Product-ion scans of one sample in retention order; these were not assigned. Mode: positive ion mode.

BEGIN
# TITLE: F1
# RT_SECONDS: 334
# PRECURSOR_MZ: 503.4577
peak,m/z,Int.
1,101.109,22
2,416.358,90
3,430.379,184
4,445.388,210
5,503.458,1000
END

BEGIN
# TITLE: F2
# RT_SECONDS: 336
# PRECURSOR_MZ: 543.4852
peak,m/z,Int.
1,123.116,6
2,470.390,22
3,470.411,146
4,508.332,12
5,543.489,1000
END

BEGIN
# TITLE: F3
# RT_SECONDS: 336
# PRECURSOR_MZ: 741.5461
peak,m/z,Int.
1,146.984,20
2,184.072,39
3,552.503,19
4,558.487,149
5,682.459,71
6,682.494,161
7,724.563,44
8,730.534,33
9,741.546,1000
END

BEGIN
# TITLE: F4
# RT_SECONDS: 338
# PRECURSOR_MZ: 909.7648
peak,m/z,Int.
1,283.010,23
2,519.490,1000
3,909.772,116
END

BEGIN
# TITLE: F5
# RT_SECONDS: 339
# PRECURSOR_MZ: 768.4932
peak,m/z,Int.
1,184.074,136
2,709.389,14
3,709.419,136
4,709.437,89
5,725.575,13
6,750.542,7
7,768.495,1000
END

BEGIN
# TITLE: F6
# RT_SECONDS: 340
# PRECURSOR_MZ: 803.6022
peak,m/z,Int.
1,146.981,38
2,184.073,66
3,413.266,1000
4,598.499,84
5,619.472,104
6,620.474,770
7,743.427,32
8,743.469,68
9,744.465,663
10,800.967,55
END

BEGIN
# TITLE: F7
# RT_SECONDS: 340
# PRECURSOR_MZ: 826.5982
peak,m/z,Int.
1,146.983,112
2,184.073,222
3,643.467,1000
4,725.562,110
5,741.523,49
6,767.458,983
7,768.533,88
8,768.558,84
9,808.583,547
10,826.596,848
END

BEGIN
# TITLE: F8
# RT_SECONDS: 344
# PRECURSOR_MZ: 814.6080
peak,m/z,Int.
1,184.074,121
2,631.461,26
3,756.550,1000
4,814.603,200
END

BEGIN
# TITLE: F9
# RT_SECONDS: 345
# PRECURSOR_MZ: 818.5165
peak,m/z,Int.
1,184.072,534
2,759.576,120
3,818.519,1000
END

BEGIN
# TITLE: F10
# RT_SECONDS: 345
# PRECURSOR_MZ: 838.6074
peak,m/z,Int.
1,184.072,140
2,652.536,31
3,653.533,35
4,653.558,56
5,780.551,1000
6,838.613,239
END

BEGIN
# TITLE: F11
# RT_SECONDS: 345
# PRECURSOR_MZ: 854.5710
peak,m/z,Int.
1,124.993,18
2,184.071,107
3,502.313,22
4,502.346,15
5,600.298,16
6,794.496,28
7,794.514,36
8,836.614,143
9,854.566,1000
END

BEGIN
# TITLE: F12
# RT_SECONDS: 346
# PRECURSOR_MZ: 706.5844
peak,m/z,Int.
1,125.001,12
2,166.066,5
3,184.074,218
4,185.076,96
5,186.078,70
6,688.569,8
7,688.593,10
8,706.584,1000
END

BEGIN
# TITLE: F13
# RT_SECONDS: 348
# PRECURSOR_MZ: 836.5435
peak,m/z,Int.
1,651.512,98
2,651.535,1000
3,836.544,562
END

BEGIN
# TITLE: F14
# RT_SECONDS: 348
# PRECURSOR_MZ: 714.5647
peak,m/z,Int.
1,184.076,539
2,311.253,48
3,502.512,45
4,542.480,186
5,542.509,170
6,573.489,983
7,599.498,137
8,666.486,304
9,703.574,1000
10,714.559,402
END

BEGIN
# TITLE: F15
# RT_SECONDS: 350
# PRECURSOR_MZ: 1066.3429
peak,m/z,Int.
1,184.072,231
2,542.476,60
3,542.511,40
4,666.474,295
5,703.570,767
6,704.570,544
7,704.598,69
8,725.563,883
9,726.551,296
10,1066.346,1000
END

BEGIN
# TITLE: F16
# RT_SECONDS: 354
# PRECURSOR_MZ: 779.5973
peak,m/z,Int.
1,146.983,81
2,184.071,477
3,574.484,96
4,574.510,61
5,595.464,91
6,596.474,1000
7,719.474,68
8,720.463,984
END

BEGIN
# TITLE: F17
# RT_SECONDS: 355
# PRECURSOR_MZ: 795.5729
peak,m/z,Int.
1,124.999,10
2,162.955,27
3,184.074,198
4,185.083,11
5,502.356,12
6,700.295,71
7,760.344,15
8,782.499,7
9,795.572,1000
END

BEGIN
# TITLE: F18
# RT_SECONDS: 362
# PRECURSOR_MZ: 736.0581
peak,m/z,Int.
1,184.070,611
2,184.078,139
3,522.550,117
4,552.535,482
5,676.531,1000
6,736.059,834
END

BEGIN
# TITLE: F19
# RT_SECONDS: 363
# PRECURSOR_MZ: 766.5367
peak,m/z,Int.
1,146.988,19
2,184.073,85
3,583.469,69
4,583.491,32
5,623.509,43
6,624.505,9
7,625.509,102
8,707.436,6
9,707.470,147
10,766.546,1000
END

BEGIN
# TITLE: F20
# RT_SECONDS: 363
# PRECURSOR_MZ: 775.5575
peak,m/z,Int.
1,184.077,63
2,478.316,34
3,624.508,232
4,717.591,414
5,775.562,1000
END

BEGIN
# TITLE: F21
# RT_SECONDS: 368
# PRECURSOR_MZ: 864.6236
peak,m/z,Int.
1,184.073,110
2,806.569,1000
3,864.625,202
END

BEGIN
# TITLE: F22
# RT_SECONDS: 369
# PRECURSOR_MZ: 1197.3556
peak,m/z,Int.
1,780.553,146
2,782.569,449
3,783.571,181
4,804.550,208
5,805.572,228
6,806.564,1000
7,807.558,297
8,828.555,442
9,829.568,141
10,830.572,322
END

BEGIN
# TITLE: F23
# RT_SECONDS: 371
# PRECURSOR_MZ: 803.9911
peak,m/z,Int.
1,184.075,873
2,185.077,100
3,621.487,775
4,745.456,95
5,745.485,923
6,758.563,128
7,782.523,65
8,782.569,1000
9,783.565,794
10,784.576,446
END

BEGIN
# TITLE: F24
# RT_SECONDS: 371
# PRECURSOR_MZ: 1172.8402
peak,m/z,Int.
1,758.570,315
2,759.586,154
3,780.541,402
4,781.556,160
5,782.568,1000
6,783.566,169
7,804.553,869
8,805.560,304
9,1172.825,478
10,1172.850,317
END

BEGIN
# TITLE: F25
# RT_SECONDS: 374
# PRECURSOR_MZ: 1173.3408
peak,m/z,Int.
1,758.554,191
2,759.588,107
3,780.551,311
4,781.551,109
5,782.573,521
6,783.566,140
7,804.551,379
8,805.560,379
9,806.563,150
10,1173.337,1000
END

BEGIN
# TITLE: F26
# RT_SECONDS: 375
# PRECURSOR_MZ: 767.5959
peak,m/z,Int.
1,184.073,232
2,185.077,30
3,582.537,29
4,625.511,22
5,626.517,73
6,758.570,1000
7,759.572,705
8,760.578,79
END

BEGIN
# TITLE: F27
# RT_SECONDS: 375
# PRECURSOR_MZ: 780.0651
peak,m/z,Int.
1,146.983,90
2,184.074,449
3,575.496,37
4,575.514,66
5,597.484,713
6,721.478,996
7,758.565,563
8,759.577,1000
9,760.570,147
END

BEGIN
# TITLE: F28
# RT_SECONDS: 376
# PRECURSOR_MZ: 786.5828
peak,m/z,Int.
1,184.073,154
2,185.076,44
3,186.078,31
4,187.082,6
5,786.586,1000
END

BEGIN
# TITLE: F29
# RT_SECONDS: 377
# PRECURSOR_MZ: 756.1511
peak,m/z,Int.
1,184.072,1000
2,185.086,125
3,186.073,31
END

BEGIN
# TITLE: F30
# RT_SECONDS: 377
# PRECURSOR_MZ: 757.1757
peak,m/z,Int.
1,125.001,80
2,184.073,1000
3,185.075,78
END

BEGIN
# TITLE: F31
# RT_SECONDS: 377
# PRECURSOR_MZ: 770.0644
peak,m/z,Int.
1,184.072,351
2,576.509,163
3,580.540,877
4,721.471,212
5,722.489,197
6,758.562,1000
7,758.599,160
8,759.556,201
9,759.579,528
10,770.063,170
END

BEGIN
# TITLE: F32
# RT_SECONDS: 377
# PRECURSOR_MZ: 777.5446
peak,m/z,Int.
1,478.329,143
2,502.323,199
3,521.307,49
4,575.497,51
5,575.535,17
6,637.430,54
7,649.418,163
8,737.460,39
9,777.542,1000
END

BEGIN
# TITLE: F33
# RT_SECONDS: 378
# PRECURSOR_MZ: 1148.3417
peak,m/z,Int.
1,184.074,96
2,597.492,62
3,721.483,142
4,721.512,30
5,758.575,864
6,759.575,95
7,772.607,25
8,780.552,1000
9,781.562,51
10,1148.335,489
END

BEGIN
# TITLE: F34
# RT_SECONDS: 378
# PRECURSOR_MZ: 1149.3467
peak,m/z,Int.
1,184.073,203
2,598.489,113
3,758.553,297
4,758.579,656
5,759.570,629
6,760.580,125
7,780.554,1000
8,781.556,993
9,782.569,274
10,1149.338,909
END

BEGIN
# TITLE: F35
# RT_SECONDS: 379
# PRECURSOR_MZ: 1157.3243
peak,m/z,Int.
1,478.329,24
2,478.345,29
3,479.339,17
4,502.323,40
5,778.039,37
6,778.551,71
7,796.510,16
8,921.532,23
9,1077.740,19
10,1157.328,1000
END

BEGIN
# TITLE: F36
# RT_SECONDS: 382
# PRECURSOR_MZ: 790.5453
peak,m/z,Int.
1,184.074,962
2,478.332,59
3,480.348,31
4,502.335,29
5,605.540,46
6,605.564,28
7,649.517,1000
END

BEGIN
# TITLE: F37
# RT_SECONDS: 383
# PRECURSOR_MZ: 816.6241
peak,m/z,Int.
1,184.074,191
2,758.569,1000
END

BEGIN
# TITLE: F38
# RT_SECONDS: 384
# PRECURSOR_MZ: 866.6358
peak,m/z,Int.
1,184.073,116
2,808.586,1000
3,866.630,191
END

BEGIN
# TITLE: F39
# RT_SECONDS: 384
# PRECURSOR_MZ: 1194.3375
peak,m/z,Int.
1,502.336,63
2,758.583,83
3,784.551,41
4,784.587,352
5,784.622,38
6,785.597,407
7,786.579,47
8,786.597,94
9,808.580,32
10,1194.346,1000
END

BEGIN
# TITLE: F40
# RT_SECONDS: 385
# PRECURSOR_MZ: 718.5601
peak,m/z,Int.
1,86.095,21
2,125.000,32
3,184.074,919
4,185.075,87
5,575.492,53
6,575.511,30
7,576.507,203
8,577.510,1000
9,700.594,33
END

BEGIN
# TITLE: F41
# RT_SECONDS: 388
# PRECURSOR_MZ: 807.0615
peak,m/z,Int.
1,146.982,91
2,184.073,610
3,601.502,50
4,601.526,195
5,623.501,874
6,747.492,1000
7,785.596,53
END

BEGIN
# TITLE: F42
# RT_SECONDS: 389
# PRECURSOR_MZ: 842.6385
peak,m/z,Int.
1,184.073,109
2,784.585,1000
3,842.633,219
END

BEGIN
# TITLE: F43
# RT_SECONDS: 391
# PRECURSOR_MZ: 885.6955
peak,m/z,Int.
1,184.073,180
2,747.480,50
3,784.584,1000
4,785.578,137
5,785.603,72
6,786.579,186
7,786.594,62
8,806.573,52
9,885.690,36
END

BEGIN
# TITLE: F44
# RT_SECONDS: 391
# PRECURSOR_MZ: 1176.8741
peak,m/z,Int.
1,184.070,89
2,753.578,151
3,755.509,68
4,784.582,1000
5,785.589,562
6,786.568,92
7,786.622,23
8,807.567,141
9,808.555,47
10,1176.860,966
END

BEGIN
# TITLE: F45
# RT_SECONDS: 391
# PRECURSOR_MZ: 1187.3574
peak,m/z,Int.
1,184.074,44
2,747.488,58
3,784.560,32
4,784.594,185
5,794.545,30
6,796.599,30
7,806.569,420
8,807.569,24
9,928.498,26
10,1187.344,1000
END

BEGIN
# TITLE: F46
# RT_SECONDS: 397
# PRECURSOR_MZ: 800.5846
peak,m/z,Int.
1,184.074,202
2,185.078,29
3,742.574,1000
END

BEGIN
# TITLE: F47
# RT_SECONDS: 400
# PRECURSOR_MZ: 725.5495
peak,m/z,Int.
1,203.177,62
2,266.287,73
3,361.276,848
4,362.279,1000
5,364.263,593
6,365.267,452
7,484.284,51
8,485.286,91
9,584.516,512
10,707.515,103
END

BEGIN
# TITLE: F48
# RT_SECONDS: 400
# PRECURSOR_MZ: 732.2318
peak,m/z,Int.
1,86.096,59
2,124.996,23
3,125.004,29
4,184.073,1000
5,185.077,28
6,590.512,158
7,590.537,129
END

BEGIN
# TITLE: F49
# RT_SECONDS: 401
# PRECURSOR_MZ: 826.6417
peak,m/z,Int.
1,184.072,219
2,768.557,96
3,768.598,1000
4,826.633,501
END

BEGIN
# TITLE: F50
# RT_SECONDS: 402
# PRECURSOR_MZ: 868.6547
peak,m/z,Int.
1,184.072,146
2,810.603,1000
3,868.659,70
END

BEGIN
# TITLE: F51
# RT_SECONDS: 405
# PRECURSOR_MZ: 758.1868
peak,m/z,Int.
1,86.098,28
2,125.003,27
3,184.074,1000
4,756.168,60
END

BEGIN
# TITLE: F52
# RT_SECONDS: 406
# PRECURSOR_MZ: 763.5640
peak,m/z,Int.
1,125.002,31
2,184.074,1000
3,185.077,392
4,186.078,278
5,187.082,38
END

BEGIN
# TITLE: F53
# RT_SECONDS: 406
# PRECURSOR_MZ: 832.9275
peak,m/z,Int.
1,146.981,65
2,184.074,146
3,627.539,50
4,649.519,1000
5,745.576,91
6,773.498,762
END

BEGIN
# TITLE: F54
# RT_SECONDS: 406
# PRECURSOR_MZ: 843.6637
peak,m/z,Int.
1,184.076,214
2,478.334,141
3,760.587,1000
4,783.546,204
5,784.525,419
6,785.577,340
7,834.603,47
8,835.617,175
9,836.606,94
10,843.674,176
END

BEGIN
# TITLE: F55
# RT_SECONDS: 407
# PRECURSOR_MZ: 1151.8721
peak,m/z,Int.
1,184.074,177
2,665.637,129
3,723.497,67
4,760.567,88
5,760.590,858
6,761.570,46
7,761.601,813
8,782.566,1000
9,783.533,47
10,783.574,488
END

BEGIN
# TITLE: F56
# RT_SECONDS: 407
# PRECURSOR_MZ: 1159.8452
peak,m/z,Int.
1,478.329,91
2,504.331,37
3,1159.831,1000
END

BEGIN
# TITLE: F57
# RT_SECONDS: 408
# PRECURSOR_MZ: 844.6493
peak,m/z,Int.
1,184.074,160
2,761.597,49
3,786.600,1000
END

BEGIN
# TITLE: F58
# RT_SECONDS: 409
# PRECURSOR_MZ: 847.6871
peak,m/z,Int.
1,184.075,145
2,760.587,1000
3,788.527,42
4,789.594,57
END

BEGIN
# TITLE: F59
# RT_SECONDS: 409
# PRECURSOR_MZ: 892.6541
peak,m/z,Int.
1,184.073,150
2,608.323,103
3,761.588,42
4,793.547,118
5,810.595,29
6,832.511,189
7,834.544,44
8,834.601,1000
9,834.658,44
10,874.636,30
END

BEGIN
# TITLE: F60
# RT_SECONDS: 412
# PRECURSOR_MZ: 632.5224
peak,m/z,Int.
1,69.070,30
2,131.083,61
3,335.249,294
4,337.276,808
5,597.469,284
6,597.499,393
7,615.476,89
8,615.496,1000
9,632.521,562
END

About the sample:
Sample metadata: method: positive mode; run type: pooled QC
Study: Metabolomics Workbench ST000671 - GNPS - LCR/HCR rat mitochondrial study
